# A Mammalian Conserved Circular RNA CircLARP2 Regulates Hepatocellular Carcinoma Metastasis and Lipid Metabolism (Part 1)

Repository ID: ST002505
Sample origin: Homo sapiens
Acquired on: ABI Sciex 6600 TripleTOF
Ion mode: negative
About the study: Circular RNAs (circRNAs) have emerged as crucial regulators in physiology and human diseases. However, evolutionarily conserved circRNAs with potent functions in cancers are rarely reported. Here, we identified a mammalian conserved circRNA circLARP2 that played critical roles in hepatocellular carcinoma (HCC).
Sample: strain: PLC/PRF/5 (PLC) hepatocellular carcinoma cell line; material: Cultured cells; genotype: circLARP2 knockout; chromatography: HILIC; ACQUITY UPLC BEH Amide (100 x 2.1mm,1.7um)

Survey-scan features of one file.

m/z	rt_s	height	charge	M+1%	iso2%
296.036	541	1.5e3	-	-	-
372.974	541	1.4e3	-	-	-
176.938	541	1.2e3	-	-	-
239.016	541	1.8e3	-	-	-
427.077	542	1.5e3	-	-	-
201.024	543	1.1e3	-	-	-
176.936	544	1.3e3	-	-	-
154.947	544	1.2e3	-	-	-
683.269	544	2.1e3	-	-	-
323.028	546	1.2e3	-	-	-
372.971	546	1.5e3	-	-	-
173.009	547	5.3e3	1	8	-
482.102	547	3.3e3	-	-	-
387.117	547	1.6e3	1	21	-
293.999	549	1.9e3	-	-	-
193.025	549	1.7e3	-	-	-
247.039	549	1.4e3	-	-	-
204.033	549	2.2e3	-	-	-
296.038	549	1.5e3	-	-	-
426.083	549	2.0e3	-	-	-
141.016	550	3.2e3	-	-	-
346.056	551	1.7e3	-	-	-
242.081	551	1.7e3	-	-	-
173.009	551	5.2e3	-	-	-
295.998	551	1.1e3	-	-	-
112.040	552	2.2e3	-	-	-
293.999	552	1.7e3	-	-	-
217.003	552	2.1e3	-	-	-
248.022	552	1.2e3	-	-	-
350.103	552	2.1e3	-	-	-
182.060	552	1.2e3	-	-	-
194.906	552	1.1e3	-	-	-
426.026	552	1.2e3	-	-	-
157.125	553	1.6e3	-	-	-
606.069	554	2.2e3	-	-	-
174.947	554	1.8e3	-	-	-
293.996	554	1.7e3	-	-	-
234.915	554	2.1e3	-	-	-
236.989	555	1.3e3	-	-	-
426.023	555	1.1e3	1	21	-
247.039	555	1.2e3	-	-	-
116.928	555	1.1e3	-	-	-
611.144	556	1.1e3	-	-	-
606.079	556	1.8e3	-	-	-
368.061	556	1.3e3	1	25	-
294.997	556	5.7e3	-	-	-
171.139	556	1.1e3	-	-	-
239.015	557	1.6e3	-	-	-
173.106	557	1.1e3	-	-	-
112.040	557	2.3e3	-	-	-
221.060	558	2.7e3	-	-	-
193.024	560	1.8e3	-	-	-
606.074	560	1.7e3	1	24	17
190.017	560	1.3e3	-	-	-
368.060	561	1.2e3	-	-	-
425.080	562	6.4e3	-	-	-
350.106	562	1.5e3	-	-	-
425.084	563	6.3e3	-	-	-
174.950	563	1.6e3	-	-	-
372.971	563	1.3e3	-	-	-
346.060	564	1.2e3	-	-	-
182.058	564	1.1e3	-	-	-
174.947	564	1.7e3	-	-	-
248.021	565	1.1e3	-	-	-
157.123	565	1.8e3	-	-	-
201.024	565	1.2e3	-	-	-
239.017	565	1.9e3	-	-	-
482.105	567	1.7e3	-	-	-
346.060	567	1.1e3	-	-	-
293.995	568	1.5e3	-	-	-
368.060	568	1.1e3	-	-	-
242.078	569	1.3e3	-	-	-
190.018	571	1.4e3	-	-	-
606.078	571	1.4e3	-	-	-
293.997	571	1.9e3	-	-	-
195.049	572	1.2e3	-	-	-
482.101	573	1.7e3	-	-	-
145.098	573	2.2e3	-	-	-
242.081	573	1.5e3	-	-	-
372.970	573	1.4e3	-	-	-
296.039	573	1.2e3	-	-	-
683.267	573	1.2e3	1	34	-
154.062	578	9.7e3	-	-	-
166.984	580	1.5e3	-	-	-
154.948	580	4.6e3	-	-	-
172.958	580	3.2e3	-	-	-
136.936	580	2.2e3	-	-	-
194.906	585	3.5e3	-	-	-
265.148	585	1.6e3	1	18	-
116.929	585	2.1e3	-	-	-
680.040	590	1.1e3	1	21	-
556.003	591	3.5e3	-	-	-
255.233	596	2.1e3	-	-	-
141.017	596	1.2e3	-	-	-
188.940	598	1.5e3	-	-	-
258.921	603	2.0e3	-	-	-
283.264	609	2.1e3	1	26	-
233.154	609	1.7e3	-	-	-
188.939	614	1.7e3	-	-	-
248.972	615	4.1e3	-	-	-
